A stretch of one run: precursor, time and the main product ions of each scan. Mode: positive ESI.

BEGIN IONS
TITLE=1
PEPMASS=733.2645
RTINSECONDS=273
89.058 13
133.083 15
237.076 13
244.234 11
355.047 10
358.162 13
365.158 10
643.738 11
731.344 14
733.270 100
END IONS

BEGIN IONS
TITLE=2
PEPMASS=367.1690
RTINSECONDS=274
81.068 7
107.085 12
169.021 7
172.052 7
225.149 11
247.133 10
307.148 15
310.240 9
327.164 9
367.173 100
END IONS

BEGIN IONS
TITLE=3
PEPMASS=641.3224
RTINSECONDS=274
89.058 24
133.085 42
177.110 21
301.153 67
429.171 21
431.182 20
516.229 100
517.238 34
639.315 33
641.318 62
END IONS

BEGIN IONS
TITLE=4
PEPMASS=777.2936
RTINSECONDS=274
89.059 12
133.086 8
142.949 6
166.090 6
218.095 6
329.903 9
386.094 8
756.312 6
773.337 16
777.289 100
END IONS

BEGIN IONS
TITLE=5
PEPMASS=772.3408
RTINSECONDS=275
177.111 19
193.051 30
341.068 30
385.092 100
386.097 20
429.115 33
755.327 28
769.495 27
770.448 19
772.347 67
END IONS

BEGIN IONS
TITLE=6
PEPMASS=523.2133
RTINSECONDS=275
143.086 11
155.102 11
177.100 11
201.123 13
324.294 13
358.169 13
403.184 14
417.155 17
463.199 16
523.217 100
END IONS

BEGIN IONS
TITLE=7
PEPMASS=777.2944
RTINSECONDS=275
133.088 17
157.086 12
168.110 15
192.090 14
193.049 18
194.983 13
243.155 16
385.092 17
422.084 13
777.298 100
END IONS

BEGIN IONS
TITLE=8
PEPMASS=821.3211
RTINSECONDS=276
80.054 10
90.063 9
133.085 16
141.125 8
166.089 9
356.253 7
386.092 9
544.273 7
817.387 10
821.321 100
END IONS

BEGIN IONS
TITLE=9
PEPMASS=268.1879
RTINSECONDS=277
109.100 10
127.073 6
134.012 6
149.054 6
207.156 7
216.010 6
254.141 9
255.933 7
265.051 6
268.187 100
END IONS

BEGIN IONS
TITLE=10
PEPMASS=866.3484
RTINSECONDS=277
146.089 19
223.159 18
357.228 16
408.072 16
630.285 17
677.500 17
800.377 16
847.789 17
862.484 25
866.356 100
END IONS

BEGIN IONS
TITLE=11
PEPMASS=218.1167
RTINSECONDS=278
119.083 2
134.059 4
175.188 3
176.065 2
177.014 3
177.992 2
189.103 2
196.026 2
201.139 2
218.117 100
END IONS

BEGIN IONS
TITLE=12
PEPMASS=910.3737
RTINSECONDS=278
133.084 15
163.117 11
181.164 11
210.901 13
253.293 14
536.216 13
777.517 14
907.917 17
908.461 15
910.379 100
END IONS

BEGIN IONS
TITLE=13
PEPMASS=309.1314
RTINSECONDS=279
125.094 10
159.006 7
183.131 8
187.029 7
258.122 13
270.146 8
275.198 8
294.146 7
307.156 8
309.132 100
END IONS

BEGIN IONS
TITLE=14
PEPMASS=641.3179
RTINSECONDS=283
301.156 34
302.160 30
429.164 35
430.167 30
431.186 39
516.235 87
517.232 29
518.238 27
639.305 52
641.322 100
END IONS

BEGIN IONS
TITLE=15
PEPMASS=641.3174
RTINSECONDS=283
89.059 26
133.081 22
301.155 53
429.164 69
430.169 38
431.174 32
516.234 100
517.234 31
639.300 39
641.322 78
END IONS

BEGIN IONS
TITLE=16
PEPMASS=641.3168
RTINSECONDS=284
89.060 39
133.084 41
177.112 37
301.154 70
328.140 33
429.163 41
431.178 39
516.235 100
639.305 36
641.314 83
END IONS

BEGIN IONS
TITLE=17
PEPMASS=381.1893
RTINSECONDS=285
121.099 10
122.103 3
161.132 6
261.146 7
319.146 2
321.169 17
322.173 4
323.146 10
379.171 7
381.189 100
END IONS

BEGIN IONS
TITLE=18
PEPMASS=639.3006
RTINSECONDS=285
301.155 100
302.160 19
329.148 24
401.170 18
429.168 42
431.185 25
516.232 66
517.231 21
637.270 12
639.303 78
END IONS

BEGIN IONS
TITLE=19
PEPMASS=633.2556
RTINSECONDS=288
89.059 38
102.067 33
124.081 28
133.085 51
146.092 30
177.113 25
221.141 15
243.152 17
299.135 27
633.260 100
END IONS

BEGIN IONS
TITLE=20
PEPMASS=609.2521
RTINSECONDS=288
119.081 12
133.084 18
146.094 13
177.113 21
227.144 15
512.455 12
549.224 19
550.218 13
595.971 12
609.257 100
END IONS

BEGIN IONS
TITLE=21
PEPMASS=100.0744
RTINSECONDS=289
88.999 10
100.076 100
END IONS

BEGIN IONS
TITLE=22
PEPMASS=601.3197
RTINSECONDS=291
133.085 11
177.114 9
221.138 6
222.148 5
243.133 8
287.154 6
299.720 6
598.256 5
599.258 19
601.323 100
END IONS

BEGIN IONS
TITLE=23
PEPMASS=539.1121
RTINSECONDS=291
89.058 22
219.174 12
233.171 19
396.097 15
480.103 12
481.092 15
513.138 13
525.371 12
537.284 14
539.116 100
END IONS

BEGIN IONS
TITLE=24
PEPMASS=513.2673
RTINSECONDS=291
110.065 12
111.083 11
144.074 10
240.115 12
255.093 10
321.146 9
411.885 10
442.244 10
455.271 14
513.269 100
END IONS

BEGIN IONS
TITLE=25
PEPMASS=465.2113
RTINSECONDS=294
101.059 13
131.086 11
133.084 8
185.118 11
217.109 7
225.120 6
405.184 10
407.201 5
417.214 7
465.213 100
END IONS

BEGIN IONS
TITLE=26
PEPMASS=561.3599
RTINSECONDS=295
89.058 18
133.083 19
175.110 11
204.055 12
265.138 13
328.936 11
441.216 12
481.271 16
550.333 12
561.363 100
END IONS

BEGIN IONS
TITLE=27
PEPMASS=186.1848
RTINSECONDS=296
109.062 7
116.995 8
125.991 6
126.966 6
135.943 7
143.960 6
155.094 10
163.111 6
170.071 7
186.186 100
END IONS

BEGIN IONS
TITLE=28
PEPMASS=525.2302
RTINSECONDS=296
133.093 14
145.100 12
177.114 15
185.120 10
187.142 12
345.163 14
405.185 12
485.109 11
523.219 15
525.231 100
END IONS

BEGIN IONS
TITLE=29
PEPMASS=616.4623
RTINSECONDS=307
117.090 31
233.175 30
245.936 55
269.936 31
287.950 41
292.219 29
309.954 33
331.957 34
540.012 44
616.467 100
END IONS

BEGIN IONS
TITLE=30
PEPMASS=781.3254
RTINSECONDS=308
77.925 13
132.095 12
144.070 12
279.170 25
600.673 12
661.286 14
670.925 11
721.309 23
778.490 15
781.328 100
END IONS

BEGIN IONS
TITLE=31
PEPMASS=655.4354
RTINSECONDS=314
98.983 15
307.240 12
325.251 37
343.131 22
371.258 100
372.261 26
373.260 12
389.269 63
653.288 19
655.431 27
END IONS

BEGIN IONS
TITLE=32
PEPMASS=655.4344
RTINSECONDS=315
98.985 29
325.257 69
343.133 32
353.246 19
357.144 44
371.258 100
372.258 37
389.265 62
653.278 16
655.435 24
END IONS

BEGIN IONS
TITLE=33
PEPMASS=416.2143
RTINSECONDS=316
107.085 3
119.085 100
120.088 12
129.054 2
133.064 3
135.080 14
147.062 2
281.140 3
416.218 3
END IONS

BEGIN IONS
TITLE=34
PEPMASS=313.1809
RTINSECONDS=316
77.040 18
85.098 26
91.056 100
135.116 18
138.093 19
153.126 20
217.142 22
223.055 28
259.216 26
295.230 25
END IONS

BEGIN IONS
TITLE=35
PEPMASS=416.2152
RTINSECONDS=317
107.085 3
119.085 100
120.088 10
129.054 4
135.080 15
416.217 4
END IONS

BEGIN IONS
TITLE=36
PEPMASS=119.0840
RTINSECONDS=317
96.995 25
116.509 39
117.511 32
119.084 100
END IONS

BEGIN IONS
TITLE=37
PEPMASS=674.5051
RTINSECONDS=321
117.090 24
131.071 20
175.132 19
177.111 17
233.173 27
343.132 18
357.142 30
359.145 24
657.483 19
674.510 100
END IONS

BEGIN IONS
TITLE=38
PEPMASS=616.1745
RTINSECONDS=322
331.956 17
393.974 15
475.984 11
477.984 10
497.134 10
498.148 31
499.152 18
557.164 44
558.167 18
616.177 100
END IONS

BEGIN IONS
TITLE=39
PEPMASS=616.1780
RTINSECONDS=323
274.931 9
331.952 8
413.983 9
455.989 12
498.149 32
499.156 9
540.010 9
557.163 40
558.164 13
616.177 100
END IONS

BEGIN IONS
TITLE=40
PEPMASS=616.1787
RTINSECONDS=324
243.946 7
393.963 9
477.988 9
498.149 24
540.001 9
555.172 9
557.159 37
558.167 9
614.178 8
616.176 100
END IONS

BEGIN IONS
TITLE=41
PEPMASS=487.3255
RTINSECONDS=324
169.101 11
215.179 15
247.166 16
353.220 14
367.210 16
403.123 10
413.251 18
419.173 10
449.158 12
487.324 100
END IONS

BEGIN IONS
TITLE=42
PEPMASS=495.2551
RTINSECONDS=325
119.084 12
147.121 15
175.145 38
235.167 16
355.210 12
375.214 24
415.230 20
435.236 14
437.214 17
495.259 100
END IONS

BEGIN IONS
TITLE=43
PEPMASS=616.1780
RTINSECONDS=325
243.939 11
245.935 25
287.958 13
331.957 19
477.990 11
498.148 35
557.167 62
558.164 15
614.181 18
616.175 100
END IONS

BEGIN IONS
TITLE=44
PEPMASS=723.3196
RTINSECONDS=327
133.087 15
281.189 18
387.154 17
663.298 27
665.305 17
699.338 15
721.338 19
721.430 16
721.473 21
723.323 100
END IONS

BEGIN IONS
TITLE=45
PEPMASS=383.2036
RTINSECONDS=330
120.090 7
129.052 6
154.046 4
286.239 4
323.178 9
364.261 5
365.243 5
381.133 41
381.196 6
383.203 100
END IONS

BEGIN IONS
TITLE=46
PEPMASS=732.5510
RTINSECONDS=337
117.093 21
131.070 30
175.129 23
297.184 25
309.227 21
554.363 20
715.512 25
723.893 19
729.415 23
732.551 100
END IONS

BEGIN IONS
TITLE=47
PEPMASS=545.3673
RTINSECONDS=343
85.104 10
124.083 7
199.159 9
200.176 8
246.152 7
274.114 6
425.236 6
503.323 8
543.231 8
545.365 100
END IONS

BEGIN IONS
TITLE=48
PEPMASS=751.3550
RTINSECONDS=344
387.182 9
511.270 13
571.331 11
575.284 9
671.493 13
691.354 11
694.351 10
699.491 9
749.475 11
751.357 100
END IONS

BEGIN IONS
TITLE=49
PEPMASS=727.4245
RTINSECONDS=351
210.112 16
282.275 26
300.284 35
372.155 17
385.179 91
386.177 24
649.452 26
725.334 37
725.369 39
727.424 100
END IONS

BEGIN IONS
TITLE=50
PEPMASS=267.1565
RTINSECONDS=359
98.982 12
128.141 4
136.059 4
140.971 4
146.108 3
227.055 4
267.157 100
END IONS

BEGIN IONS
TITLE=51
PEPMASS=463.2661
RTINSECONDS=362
154.099 5
258.994 6
285.203 5
368.168 5
397.175 5
415.176 9
433.203 8
451.209 6
461.292 6
463.267 100
END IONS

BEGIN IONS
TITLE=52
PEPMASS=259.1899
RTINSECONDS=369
101.058 18
111.042 18
129.054 100
130.058 10
147.063 26
185.118 64
186.115 8
186.859 3
203.128 3
259.193 5
END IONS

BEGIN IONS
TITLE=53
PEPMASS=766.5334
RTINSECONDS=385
89.059 28
133.085 32
177.112 11
247.206 27
291.234 26
373.272 11
395.257 71
749.497 13
764.521 11
766.534 100
END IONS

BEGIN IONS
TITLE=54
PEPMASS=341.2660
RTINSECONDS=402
86.096 2
97.097 1
243.155 2
264.265 2
279.095 1
282.080 2
296.271 2
296.298 1
302.241 1
341.266 100
END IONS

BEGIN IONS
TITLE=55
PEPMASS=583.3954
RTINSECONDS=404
89.059 10
133.085 7
177.111 8
401.266 9
461.283 11
462.289 6
521.311 25
522.309 6
581.329 100
583.399 7
END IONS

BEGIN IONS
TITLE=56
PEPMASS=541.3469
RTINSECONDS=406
89.059 11
133.084 16
177.111 6
210.116 8
254.141 5
439.254 6
530.349 7
530.858 6
539.370 11
541.346 100
END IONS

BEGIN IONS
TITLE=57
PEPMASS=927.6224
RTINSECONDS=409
625.368 3
745.420 3
865.457 4
866.465 4
923.496 4
923.673 9
924.519 4
924.672 5
925.478 28
927.625 100
END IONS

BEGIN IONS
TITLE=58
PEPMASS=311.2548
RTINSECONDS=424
80.050 8
85.102 8
86.095 8
95.086 17
107.085 10
153.129 14
191.181 8
205.196 8
293.276 14
311.255 100
END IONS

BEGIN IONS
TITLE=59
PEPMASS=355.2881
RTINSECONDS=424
75.027 46
81.072 41
113.077 23
135.114 28
149.137 18
239.242 21
331.301 86
333.319 27
336.324 43
353.353 100
END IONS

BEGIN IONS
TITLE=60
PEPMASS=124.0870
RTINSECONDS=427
107.060 3
124.086 100
END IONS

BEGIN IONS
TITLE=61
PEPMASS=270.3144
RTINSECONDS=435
91.051 7
93.072 8
109.100 6
121.098 9
148.121 8
176.153 7
188.159 7
200.150 7
247.205 6
270.317 100
END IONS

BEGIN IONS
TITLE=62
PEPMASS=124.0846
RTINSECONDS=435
83.060 5
124.086 100
END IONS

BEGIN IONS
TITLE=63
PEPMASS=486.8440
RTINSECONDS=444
85.101 49
89.058 91
133.087 100
177.112 61
188.103 33
315.237 34
373.214 76
373.713 56
478.334 61
478.834 33
END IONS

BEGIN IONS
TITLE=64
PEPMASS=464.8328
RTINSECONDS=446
85.101 56
89.059 100
133.083 92
165.084 55
188.065 75
188.103 54
333.199 52
351.193 90
446.106 64
456.313 58
END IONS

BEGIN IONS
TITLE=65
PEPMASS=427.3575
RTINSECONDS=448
81.068 16
165.091 100
166.095 13
191.104 14
205.122 20
219.140 13
310.329 12
322.330 12
345.270 16
425.291 35
END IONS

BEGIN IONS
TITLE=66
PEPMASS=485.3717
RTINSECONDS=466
100.099 6
118.086 6
133.088 9
261.262 6
342.798 7
373.232 7
482.366 13
483.322 9
483.364 10
485.376 100
END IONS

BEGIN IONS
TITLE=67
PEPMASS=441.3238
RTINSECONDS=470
80.103 6
81.881 8
95.088 20
111.117 6
125.132 13
177.095 6
179.173 6
227.184 6
383.328 6
441.321 100
END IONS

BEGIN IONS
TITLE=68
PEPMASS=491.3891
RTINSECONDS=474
89.058 14
109.103 7
283.260 16
297.279 100
298.283 26
311.295 38
312.299 7
433.239 7
433.336 6
489.320 8
END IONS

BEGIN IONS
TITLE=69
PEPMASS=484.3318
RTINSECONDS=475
85.096 7
89.060 17
97.106 8
133.089 10
166.089 11
188.102 8
267.280 7
311.295 100
312.298 48
313.299 10
END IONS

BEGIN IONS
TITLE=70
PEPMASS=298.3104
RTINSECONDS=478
84.079 6
102.092 5
119.083 6
159.113 6
215.219 5
238.141 5
256.265 61
257.262 18
296.736 5
298.311 100
END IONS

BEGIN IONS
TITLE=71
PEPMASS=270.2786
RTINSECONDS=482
81.072 3
85.101 3
124.086 4
130.878 5
143.969 3
156.009 5
157.104 3
231.119 3
234.204 4
270.280 100
END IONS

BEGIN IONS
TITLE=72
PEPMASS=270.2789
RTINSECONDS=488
84.079 2
85.103 3
128.152 2
184.075 2
227.056 2
228.938 1
253.275 2
255.204 2
267.999 2
270.278 100
END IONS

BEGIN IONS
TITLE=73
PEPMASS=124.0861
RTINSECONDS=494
83.063 3
124.087 100
END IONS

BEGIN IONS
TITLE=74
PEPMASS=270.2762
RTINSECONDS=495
84.078 6
85.100 6
97.100 8
123.118 7
143.085 4
228.085 4
252.231 3
252.264 4
268.322 3
270.277 100
END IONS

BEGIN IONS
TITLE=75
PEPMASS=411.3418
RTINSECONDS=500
95.086 15
109.100 11
203.064 12
292.305 11
293.167 11
293.303 10
311.100 10
355.734 9
364.346 10
411.343 100
END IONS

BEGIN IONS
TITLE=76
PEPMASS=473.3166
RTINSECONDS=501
98.983 16
147.117 12
249.069 54
305.130 64
306.134 14
361.191 100
362.192 17
417.255 53
418.261 12
473.320 96
END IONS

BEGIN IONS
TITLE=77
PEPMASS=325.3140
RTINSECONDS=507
130.078 5
152.946 6
171.121 4
173.132 7
186.065 4
215.178 4
278.196 7
284.294 100
285.295 18
310.308 4
END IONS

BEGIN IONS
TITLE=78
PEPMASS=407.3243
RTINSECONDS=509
98.984 100
116.992 13
151.072 5
191.178 6
267.172 5
299.265 5
301.289 8
303.141 7
390.301 5
405.315 13
END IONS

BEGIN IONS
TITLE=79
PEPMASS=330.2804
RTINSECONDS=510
135.067 56
189.148 25
202.121 29
240.262 44
259.152 23
273.205 25
275.937 23
300.226 42
313.319 24
314.244 100
END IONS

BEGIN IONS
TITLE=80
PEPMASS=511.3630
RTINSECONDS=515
117.087 3
283.264 2
293.224 2
369.358 2
487.392 2
508.542 2
509.336 3
509.367 4
509.398 3
511.361 100
END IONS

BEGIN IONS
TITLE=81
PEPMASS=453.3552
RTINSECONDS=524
98.106 6
98.980 15
111.109 6
187.037 33
205.048 6
256.262 7
292.260 8
450.484 10
451.280 7
453.354 100
END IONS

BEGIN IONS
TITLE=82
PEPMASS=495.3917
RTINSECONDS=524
85.101 4
98.983 100
116.992 8
267.172 31
268.176 3
435.356 23
436.357 4
453.343 3
457.338 7
END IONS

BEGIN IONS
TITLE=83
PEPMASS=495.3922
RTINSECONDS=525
98.984 100
116.993 7
267.175 10
435.360 14
436.363 6
457.343 6
493.352 2
END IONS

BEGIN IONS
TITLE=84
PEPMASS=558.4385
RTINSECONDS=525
98.988 4
117.090 11
123.089 8
124.086 100
125.089 7
165.090 8
175.132 6
186.121 6
555.424 53
556.433 18
END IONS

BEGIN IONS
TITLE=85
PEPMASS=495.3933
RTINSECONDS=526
98.983 100
116.995 7
267.172 14
435.355 15
436.365 5
457.340 4
END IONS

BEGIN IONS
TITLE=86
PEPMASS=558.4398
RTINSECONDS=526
81.029 6
98.984 9
117.091 10
123.089 8
124.086 100
125.087 13
126.065 11
233.174 9
555.428 60
556.431 21
END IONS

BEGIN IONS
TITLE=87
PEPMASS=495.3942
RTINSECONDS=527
85.101 2
98.983 100
116.993 8
267.172 22
435.358 18
436.362 6
457.342 6
END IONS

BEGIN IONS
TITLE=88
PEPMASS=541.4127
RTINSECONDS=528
87.044 10
91.058 7
109.077 12
118.092 7
147.118 10
267.169 9
282.283 14
284.291 13
538.530 11
541.408 100
END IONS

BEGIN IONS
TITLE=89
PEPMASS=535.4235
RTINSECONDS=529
98.984 49
100.074 32
101.070 100
198.910 42
200.910 17
216.139 14
264.270 37
282.279 27
435.359 15
533.529 19
END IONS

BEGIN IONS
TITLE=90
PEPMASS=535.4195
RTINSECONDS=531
98.983 23
100.075 48
101.054 18
101.072 100
198.908 54
264.270 23
282.282 37
435.356 24
532.532 17
533.380 36
END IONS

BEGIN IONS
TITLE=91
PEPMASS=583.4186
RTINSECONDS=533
98.985 22
252.266 12
263.236 11
264.266 12
265.270 17
273.182 8
562.512 16
563.527 8
564.538 9
583.418 100
END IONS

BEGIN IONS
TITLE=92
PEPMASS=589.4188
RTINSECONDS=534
81.081 9
117.090 17
152.112 14
171.103 9
173.079 15
213.177 9
310.312 11
558.016 17
587.433 11
589.426 100
END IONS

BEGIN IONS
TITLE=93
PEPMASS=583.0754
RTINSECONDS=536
98.983 100
117.089 60
153.111 33
165.087 30
186.125 73
282.276 46
579.428 30
580.255 37
580.427 64
581.425 52
END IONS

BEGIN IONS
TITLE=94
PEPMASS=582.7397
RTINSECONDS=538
81.031 53
98.983 96
175.132 25
215.146 25
233.170 30
273.189 49
293.288 27
435.362 25
579.418 100
580.425 86
END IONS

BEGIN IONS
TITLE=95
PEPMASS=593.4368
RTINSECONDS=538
98.990 5
310.308 7
311.285 6
334.247 6
537.979 6
590.059 25
590.403 24
590.746 15
591.542 6
593.442 100
END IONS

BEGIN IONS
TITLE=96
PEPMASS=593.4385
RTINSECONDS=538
165.093 4
310.310 7
311.293 4
590.069 10
590.401 25
590.732 5
591.082 6
591.368 3
591.485 5
593.439 100
END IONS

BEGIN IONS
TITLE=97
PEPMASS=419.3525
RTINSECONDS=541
125.060 5
137.060 4
141.053 6
153.053 100
154.053 9
165.091 10
239.148 5
281.185 4
417.329 6
419.353 73
END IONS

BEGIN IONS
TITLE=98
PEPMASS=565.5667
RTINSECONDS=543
98.983 13
117.091 24
281.292 17
282.276 83
299.302 9
309.324 15
310.309 100
311.316 25
327.338 23
565.569 81
END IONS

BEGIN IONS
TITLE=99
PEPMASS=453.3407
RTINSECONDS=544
98.983 37
124.091 14
132.099 9
152.004 9
187.036 100
188.035 14
322.738 11
402.153 9
450.204 12
450.344 11
END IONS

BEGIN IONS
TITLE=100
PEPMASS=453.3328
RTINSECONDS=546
87.043 5
98.984 37
187.034 100
188.040 6
205.048 11
267.171 15
335.220 5
435.360 12
439.134 6
453.330 93
END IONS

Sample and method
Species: Homo sapiens
Instrument: maXis
Study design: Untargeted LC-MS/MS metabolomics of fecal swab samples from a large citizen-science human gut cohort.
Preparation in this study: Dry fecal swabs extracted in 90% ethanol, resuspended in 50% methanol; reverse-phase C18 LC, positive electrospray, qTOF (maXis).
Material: feces
Extract: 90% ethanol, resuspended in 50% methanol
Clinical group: unhealthy (not otherwise specified)
Study: AmericanGut3K dataset
Accession: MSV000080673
